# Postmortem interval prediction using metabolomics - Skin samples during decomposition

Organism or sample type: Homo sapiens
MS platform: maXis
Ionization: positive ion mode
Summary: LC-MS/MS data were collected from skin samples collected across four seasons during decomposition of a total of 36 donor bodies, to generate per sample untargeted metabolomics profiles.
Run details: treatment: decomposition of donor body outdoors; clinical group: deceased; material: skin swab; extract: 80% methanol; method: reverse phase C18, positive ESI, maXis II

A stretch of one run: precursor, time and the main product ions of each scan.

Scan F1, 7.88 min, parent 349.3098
mass,Height
279.232,999
349.312,858
261.225,685
109.100,482
243.214,477
159.096,447
163.082,336
123.125,323
177.156,292
127.092,287
217.180,283
267.154,283
280.234,261
91.056,243
152.147,243
347.187,234
223.154,230
125.082,208
331.251,208
181.126,203
333.197,203
165.131,199

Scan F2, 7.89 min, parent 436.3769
mass,Height
112.080,999
129.072,987
265.243,987
434.366,883
99.043,701
154.041,701
323.324,688
267.149,649
351.265,636
352.287,636
211.127,623
93.068,571
398.264,571
419.398,571
189.115,519
416.347,506
266.263,480
185.129,467
152.110,454
261.222,454
182.188,428
426.357,415

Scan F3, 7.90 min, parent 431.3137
mass,Height
431.310,999
297.281,168
209.131,100
129.121,94
388.353,85
429.339,83
94.074,80
376.334,79
413.306,76
264.188,75
275.086,75
163.108,73
429.250,73
415.326,71
150.127,69
297.240,69
412.259,69
323.308,68
429.374,68
115.103,67
323.283,64
138.130,62

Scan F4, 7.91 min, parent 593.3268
mass,Height
593.324,999
295.235,357
591.317,350
591.405,327
163.086,262
277.208,229
279.187,226
107.089,216
309.209,216
149.138,209
279.229,206
185.145,204
561.381,201
591.243,194
203.181,179
109.082,176
557.428,171
168.102,169
199.153,169
405.387,164
406.390,164
477.370,164

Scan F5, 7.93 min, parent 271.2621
mass,Height
271.259,999
121.083,238
111.071,209
186.138,174
173.151,165
135.122,162
227.081,140
167.105,111
115.960,92
167.143,73

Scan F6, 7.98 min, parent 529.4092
mass,Height
151.120,999
227.126,912
450.343,806
137.128,797
239.059,789
217.113,754
133.101,736
95.089,701
513.386,692
175.154,648
201.152,639
187.142,604
233.224,604
473.413,578
267.178,561
205.050,534
492.337,517
219.102,500
262.168,500
445.354,482
113.060,465
184.119,465

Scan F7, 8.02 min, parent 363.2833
mass,Height
363.282,999
145.098,81
149.134,76
179.146,68
251.141,67
241.184,66
153.085,56
155.077,56
251.111,53
165.119,49
361.261,47
243.097,43
303.177,43
243.045,42
164.082,39
218.187,38
249.141,37
236.157,36
282.250,32
361.227,31
135.119,29
325.195,29

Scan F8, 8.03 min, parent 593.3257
mass,Height
593.328,999
591.450,215
538.270,136
591.391,109
590.470,108
297.244,104
277.221,88
240.198,79
111.085,69
93.074,67
175.094,67
537.271,67
573.390,60
377.292,58
296.236,56
591.548,55
101.094,52
259.173,52
337.259,52
157.120,51
539.281,51
290.220,51

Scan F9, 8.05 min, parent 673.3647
mass,Height
673.372,999
671.462,444
671.491,386
175.135,281
117.093,229
407.211,199
407.172,192
337.089,171
670.450,158
617.286,155
311.256,153
364.276,146
116.048,144
393.299,133
443.153,132
182.109,128
161.141,123
277.147,121
364.788,121
252.158,119
561.351,119
617.318,119

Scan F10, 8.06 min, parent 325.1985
mass,Height
325.195,999
323.294,116
247.239,54
265.253,53
289.295,46
185.141,41
127.058,39
283.232,39
211.202,34
142.119,33
263.271,33
165.131,32
209.199,32
212.208,32
98.983,30
191.176,30
109.100,29
289.210,29
307.242,28
179.164,27
130.904,26
267.269,25

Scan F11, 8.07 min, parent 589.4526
mass,Height
290.210,999
277.218,432
572.458,429
587.457,341
172.127,323
308.217,323
189.114,307
171.021,279
336.312,247
278.221,235
173.134,229
570.415,222
288.183,219
151.099,216
291.215,216
227.158,210
281.230,207
361.237,207
391.335,207
139.016,204
165.088,204
317.199,204

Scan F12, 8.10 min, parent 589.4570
mass,Height
290.212,999
308.218,914
192.138,373
589.456,369
277.218,347
272.206,311
309.225,263
291.221,244
278.221,186
210.146,184
295.213,169
587.435,141
572.474,136
279.230,127
587.354,121
293.216,109
572.440,99
189.098,94
402.375,93
171.095,86
193.144,85
249.216,84

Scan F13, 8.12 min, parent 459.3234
mass,Height
459.322,999
95.049,102
109.091,99
457.343,90
275.252,86
161.108,84
429.241,76
297.280,74
121.098,72
457.303,72
443.386,70
273.167,69
193.163,67
444.343,67
430.274,65
95.084,63
203.182,63
155.105,59
173.120,58
163.158,57
228.191,57
263.174,56

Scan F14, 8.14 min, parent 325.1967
mass,Height
325.200,999
265.265,122
177.165,109
173.158,104
323.296,100
228.152,97
270.129,93
323.170,73
286.271,66
198.110,53
250.197,38

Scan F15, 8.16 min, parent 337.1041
mass,Height
109.111,999
97.106,773
240.223,773
107.082,738
282.272,690
186.091,666
335.189,654
95.063,607
335.233,595
232.118,571
184.168,535
170.153,511
156.135,464
212.172,416
156.086,309
235.127,155

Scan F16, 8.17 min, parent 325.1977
mass,Height
325.200,999
323.198,115
107.090,106
213.182,104
192.182,83
265.259,79
145.098,75
151.107,69
155.005,69
256.257,60
322.801,52
266.254,43
295.177,37
127.107,33
309.247,33

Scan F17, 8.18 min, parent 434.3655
mass,Height
332.297,999
137.137,381
153.044,273
417.322,214
152.103,181
432.356,161
155.061,129
154.122,119
221.214,117
432.793,117
165.072,115
357.239,115
122.106,113
166.126,113
152.079,106
337.227,106
419.235,106
333.251,94
333.286,90
139.114,87
416.342,85
195.134,80

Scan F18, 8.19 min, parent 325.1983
mass,Height
285.286,999
285.252,677
267.262,655
303.288,329
269.132,292
215.022,262
181.156,240
195.181,240
149.139,217
274.187,217
111.082,210
263.157,198
249.215,191
267.233,187
95.083,183
199.062,180
286.287,180
249.259,172
193.066,161
268.273,157
323.280,157
153.127,153

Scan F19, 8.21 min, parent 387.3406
mass,Height
105.069,999
122.096,422
122.065,106
326.338,85
123.104,69
326.326,69
135.116,58
136.117,56
261.210,56
120.068,55
385.306,55
348.185,49
345.309,48
247.238,45
106.067,44
199.115,44
385.225,44
219.154,43
95.069,42
131.047,42

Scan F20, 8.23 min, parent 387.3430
mass,Height
122.093,999
105.067,726
369.343,714
326.338,642
199.152,571
348.285,524
349.346,524
385.252,524
302.257,488
232.179,440
150.075,333
343.060,226
213.838,167

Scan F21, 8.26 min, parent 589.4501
mass,Height
277.218,999
295.226,244
589.459,147
306.193,129
278.229,121
289.188,115
587.456,115
279.222,110
290.209,108
179.141,103
317.237,87
109.101,86
296.219,86
288.193,85
587.409,82
572.475,81
278.177,75
245.196,74
587.343,72
260.211,70
93.061,64
121.065,62

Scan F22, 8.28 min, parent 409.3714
mass,Height
391.360,999
125.059,961
391.321,426
392.352,412
407.330,205
196.096,188
365.182,188
161.128,183
195.135,175
369.218,166
167.103,164
181.059,158
138.132,145
145.090,139
153.016,126
185.134,126
217.191,123
137.117,117
212.241,112
392.296,109
366.961,106
126.047,93

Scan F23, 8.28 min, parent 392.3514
mass,Height
392.350,999
110.097,190
126.064,182
125.062,180
133.030,113
359.238,74
137.097,68
278.200,67
289.293,67
292.258,67
376.235,64
390.294,64
282.221,61
346.285,61
390.256,56
375.247,52
149.029,50
358.296,49
122.106,46
377.269,38
333.203,29

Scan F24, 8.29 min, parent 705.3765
mass,Height
117.094,999
233.174,904
703.639,840
412.286,706
175.135,686
349.260,472
703.502,437
701.506,432
292.991,418
243.208,412
295.247,403
291.187,398
703.432,398
367.260,388
291.224,373
368.146,363
412.245,353
177.139,348
239.201,348
182.993,343
89.110,333
99.076,333

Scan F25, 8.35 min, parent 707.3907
mass,Height
707.397,999
175.128,263
117.091,160
309.221,123
367.275,122
233.172,96
483.352,96
651.338,76
365.140,75
101.097,69
705.507,69
173.116,69
251.187,66
353.364,66
263.205,58
352.356,57
475.203,56
217.178,54
705.405,54
291.212,51
704.539,51
349.251,50

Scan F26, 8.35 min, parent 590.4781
mass,Height
277.206,999
590.482,750
290.216,695
295.224,609
95.080,481
296.232,426
588.539,370
588.468,337
135.120,331
312.304,282
213.146,269
192.135,256
139.109,239
573.431,236
588.398,233
111.123,220
294.135,220
124.083,213
125.091,213
272.196,213
133.109,210
141.091,210

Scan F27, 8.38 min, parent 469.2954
mass,Height
168.135,999
295.271,335
213.148,261
467.382,219
187.151,198
95.087,196
296.263,189
450.398,172
156.104,158
451.395,149
87.882,140
207.120,137
190.130,130
175.107,128
157.113,121
144.137,119
100.058,116
425.241,112
189.048,107
153.094,105
213.131,105
295.151,102

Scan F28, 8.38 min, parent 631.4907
mass,Height
613.485,999
631.485,524
337.272,501
277.219,461
351.261,349
179.146,307
614.478,302
353.257,277
629.469,260
335.241,204
261.219,197
263.234,184
179.127,154
615.461,154
243.185,144
629.415,138
163.117,136
293.224,134
224.093,129
611.466,129
349.240,126
159.116,123

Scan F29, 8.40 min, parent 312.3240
mass,Height
312.323,999
293.212,110
149.054,90
211.171,66
88.076,56
116.106,39
242.242,39
85.068,37
278.188,36
135.097,36
255.204,36
170.112,35
193.152,34
292.194,27
294.219,27
203.117,26
130.097,24
310.307,24
249.253,22
125.100,15

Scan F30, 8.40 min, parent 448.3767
mass,Height
332.302,999
333.296,566
332.261,436
94.031,238
189.132,238
166.122,204
177.166,190
445.243,184
173.113,181
193.109,175
430.362,170
431.253,164
201.964,150
149.090,147
412.376,136
294.225,130
190.126,127
324.296,124
164.146,116
333.269,116
265.239,113
431.293,110

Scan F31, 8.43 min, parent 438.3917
mass,Height
174.147,999
438.391,439
156.141,406
175.153,196
174.115,152
405.364,140
159.115,137
113.043,121
141.088,121
97.093,116
368.344,99
154.105,96
400.091,90
302.218,80
353.337,80
107.085,77
233.179,72
301.249,72
419.325,72
420.273,68
419.268,61
184.120,60

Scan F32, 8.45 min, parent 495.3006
mass,Height
495.304,999
213.149,178
321.285,145
196.167,112
221.155,91
121.097,85
493.393,82
457.367,77
125.101,73
169.125,73
457.260,73
179.102,68
257.169,66
262.232,65
458.381,63
239.116,62
196.148,60
433.373,60
493.489,59
147.088,58
165.099,56
242.185,56

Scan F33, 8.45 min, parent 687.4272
mass,Height
297.022,999
315.036,380
483.222,364
613.372,321
427.164,309
614.366,225
225.034,213
267.009,190
313.019,179
428.157,178
611.334,169
205.016,147
269.018,147
177.017,144
295.006,138
207.033,137
425.132,133
557.288,131
371.097,125
223.024,122
249.006,113
685.486,113

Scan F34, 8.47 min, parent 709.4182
mass,Height
707.402,999
709.411,678
707.520,207
228.179,98
447.236,98
651.329,98
200.146,95
161.134,93
365.105,93
590.453,93
191.113,90
100.113,89
372.171,85
419.231,85
706.547,85
215.137,83
361.262,83
211.139,82
465.142,82
653.358,82
142.112,78
228.148,78

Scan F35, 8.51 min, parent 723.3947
mass,Height
723.389,999
555.203,111
667.314,101
521.266,59
721.411,53
612.269,52
499.143,51
668.318,47
720.493,42
465.216,42
721.480,41
482.124,38
192.102,34
425.265,34
481.139,34
537.185,34
594.224,33
538.187,32
407.323,31
519.263,29
280.180,29
594.290,29

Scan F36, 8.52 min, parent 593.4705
mass,Height
189.117,999
591.415,879
277.216,839
293.205,747
591.446,743
295.236,528
406.343,508
577.449,463
179.144,455
279.224,415
173.127,384
475.338,332
113.096,304
273.237,304
309.155,304
335.153,284
275.201,280
405.347,276
573.477,272
105.071,268
491.362,268
307.254,264

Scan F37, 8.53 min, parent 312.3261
mass,Height
312.322,999
293.169,108
163.095,68
187.151,65
310.206,62
135.061,60
212.156,60
292.203,54
211.130,46
275.189,44
193.157,37
149.029,32
227.154,32
293.214,32
310.257,25

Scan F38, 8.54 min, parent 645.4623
mass,Height
645.468,999
629.464,155
642.515,149
283.217,144
643.455,116
277.213,98
339.283,95
335.264,88
278.213,85
333.245,85
267.145,82
271.145,80
587.471,80
241.150,78
153.092,77
213.149,75
140.104,71
373.183,69
625.425,68
246.222,67
364.223,67
291.197,63

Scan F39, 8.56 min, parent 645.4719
mass,Height
645.468,999
253.141,61
163.072,53
328.233,53
351.226,52
458.326,50
247.061,49
626.484,49
643.476,49
121.077,48
364.240,45
269.249,44
227.147,43
149.088,42
179.128,42
278.225,40
391.241,40
313.262,39
481.880,39
240.821,39
642.491,39
271.277,38

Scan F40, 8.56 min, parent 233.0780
mass,Height
233.075,999
149.097,82

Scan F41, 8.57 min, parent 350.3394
mass,Height
350.340,999
262.129,67
121.100,64
333.177,63
182.148,62
88.117,56
309.323,56
168.106,54
183.087,50
348.332,45
154.122,37
192.152,30
183.121,27
285.202,24

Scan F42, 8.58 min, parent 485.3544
mass,Height
485.359,999
181.167,52
467.271,47
176.133,41
229.205,41
199.108,36
447.365,36
209.135,35
483.344,35
224.133,33
125.098,33
210.176,31
330.287,31
465.228,31
175.099,29
239.232,26
202.141,25
161.131,24
159.121,23
468.368,21
483.397,20
353.263,19

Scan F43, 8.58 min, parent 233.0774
mass,Height
233.081,999
233.043,296
232.185,45

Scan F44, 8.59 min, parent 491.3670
mass,Height
491.370,999
489.353,291
489.312,268
263.217,235
134.101,202
239.155,195
212.205,190
257.224,185
195.137,180
321.207,167
245.223,159
213.143,157
203.182,149
231.155,149
173.118,142
165.131,139
317.241,139
242.119,137
215.136,134
487.784,131
211.143,126
239.125,124

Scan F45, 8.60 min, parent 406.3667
mass,Height
406.364,999
124.115,156
149.130,34
264.263,30
389.362,28
217.180,28
299.878,28
223.202,27
275.167,27
172.130,26
247.238,25
207.168,23
265.274,21
304.248,20
210.182,19
283.194,17
391.181,17
388.239,15
97.102,10

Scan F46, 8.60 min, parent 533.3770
mass,Height
533.379,999
279.233,79
531.410,78
286.210,70
530.385,64
109.097,63
387.238,60
251.153,58
261.231,58
515.432,56
211.198,54
121.102,54
517.442,50
253.175,48
339.294,47
201.042,46
495.296,43
177.126,42
289.224,42
252.192,40
253.117,39
259.209,38

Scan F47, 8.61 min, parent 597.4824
mass,Height
297.240,999
315.190,454
277.218,438
296.231,394
395.298,394
406.380,378
295.226,362
595.468,362
213.164,354
142.134,334
273.210,326
579.389,314
595.516,310
423.347,295
279.229,290
577.517,283
456.384,279
221.200,271
405.375,267
155.104,263
269.212,263
141.053,255

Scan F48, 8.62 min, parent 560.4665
mass,Height
557.382,999
207.093,634
284.227,585
558.417,579
279.204,549
99.047,414
323.217,408
323.284,402
278.197,396
515.474,396
234.184,366
545.346,366
278.222,353
176.124,347
557.440,347
558.469,341
179.101,323
279.257,317
280.220,317
306.237,317
428.369,311
95.088,305

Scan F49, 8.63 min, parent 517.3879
mass,Height
517.384,999
515.378,184
515.426,86
237.203,76
234.186,70
127.034,55
515.476,51
461.284,47
168.143,42
263.161,42
237.153,41
473.387,39
206.196,37
219.160,37
457.329,37
203.187,36
255.157,34
467.388,32
515.329,32
244.060,31
311.201,30
461.359,30

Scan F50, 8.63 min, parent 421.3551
mass,Height
421.353,999
217.161,457
180.991,421
201.134,274
191.173,271
404.361,256
403.305,249
153.064,245
193.123,245
221.144,238
177.165,223
294.111,223
229.110,212
293.108,212
99.082,205
349.171,201
403.340,201
160.132,194
180.924,194
205.153,194
97.083,183
159.097,183

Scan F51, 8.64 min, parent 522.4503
mass,Height
224.202,999
225.207,252
242.195,240
505.392,217
189.113,214
519.351,210
109.042,184
505.437,181
242.229,179
504.448,167
190.069,163
519.430,158
209.116,155
209.154,153
270.172,151
519.384,146
147.116,144
225.148,139
341.317,139
123.093,137
391.318,130
487.442,120

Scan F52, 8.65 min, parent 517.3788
mass,Height
517.385,999
515.365,118
166.088,50
477.276,48
136.108,40
373.958,39
95.088,36
256.189,36
306.251,36
473.395,36
349.303,35
240.164,35
341.271,31
260.175,30
317.171,30
384.218,30
234.226,29
502.428,28
510.481,27
181.105,26
502.375,26
161.149,26

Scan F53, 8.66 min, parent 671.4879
mass,Height
671.479,999
669.466,333
303.228,155
581.418,87
531.326,78
669.400,77
668.451,74
95.070,71
163.144,69
178.087,69
143.100,68
333.201,66
668.551,66
323.289,64
361.255,64
226.095,63
233.171,62
633.539,62
126.100,60
189.116,59
544.330,59
337.092,58

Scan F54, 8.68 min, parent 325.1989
mass,Height
325.197,999
139.152,145
240.089,140
270.282,140
226.210,135
173.116,114
309.193,107
181.087,100
96.866,90
139.137,59

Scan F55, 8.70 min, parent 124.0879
mass,Height
124.085,999
124.037,112
123.058,103

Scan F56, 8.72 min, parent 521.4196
mass,Height
503.398,999
163.152,880
241.179,639
461.407,584
263.236,542
223.160,504
224.198,415
443.362,394
181.156,385
205.157,372
443.386,364
263.210,356
519.375,356
504.385,343
135.105,339
518.400,334
485.395,326
241.132,305
267.159,296
206.172,288
199.128,284
247.250,279

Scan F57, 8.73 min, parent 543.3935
mass,Height
543.397,999
541.346,116
540.468,81
283.242,71
295.267,71
500.414,69
235.124,68
505.392,68
397.292,65
209.122,64
510.375,62
247.232,61
258.154,58
239.201,57
303.222,55
167.152,54
229.142,51
289.185,51
281.151,47
541.306,46
183.085,45
239.145,45

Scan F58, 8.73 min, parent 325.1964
mass,Height
325.192,999
247.201,160
284.275,152
121.100,143
107.087,117
193.097,113
211.075,113
252.211,96
155.143,79
191.145,41
308.246,30

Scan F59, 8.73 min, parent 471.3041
mass,Height
297.283,999
290.256,549
187.157,524
185.118,508
469.354,500
455.364,459
223.173,451
133.108,401
213.132,401
217.094,377
468.457,336
151.106,328
298.279,328
210.125,311
236.155,311
162.081,295
453.320,287
188.086,262
367.279,246
453.488,221
312.253,147
434.357,106

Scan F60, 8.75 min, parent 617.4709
mass,Height
617.476,999
615.461,170
335.224,82
321.275,71
336.249,62
501.403,61
318.235,61
502.404,51
107.084,49
318.208,48
204.182,43
277.207,39
600.474,37
317.208,36
323.300,36
336.199,35
163.134,34
337.272,33
322.278,32
319.264,31
318.308,31
141.123,31

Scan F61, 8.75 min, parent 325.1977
mass,Height
325.199,999
137.002,149
269.112,108
323.305,106
173.146,104
323.322,100
151.108,77
323.199,67

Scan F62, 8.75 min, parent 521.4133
mass,Height
224.198,999
242.204,654
269.214,270
521.408,253
205.158,249
241.178,232
295.208,230
519.391,211
518.419,199
504.410,178
265.156,171
128.110,161
297.266,159
179.178,153
260.212,142
506.319,140
195.131,138
141.125,136
506.439,134
184.131,130
353.223,130
506.464,127

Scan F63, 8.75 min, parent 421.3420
mass,Height
180.996,999
138.132,942
217.156,836
218.198,622
403.350,524
163.146,491
162.977,467
277.235,401
327.134,401
121.102,368
339.276,344
386.248,344
165.145,328
180.974,328
349.155,328
419.302,328
138.114,319
419.371,229
293.125,164
175.151,139
419.343,139
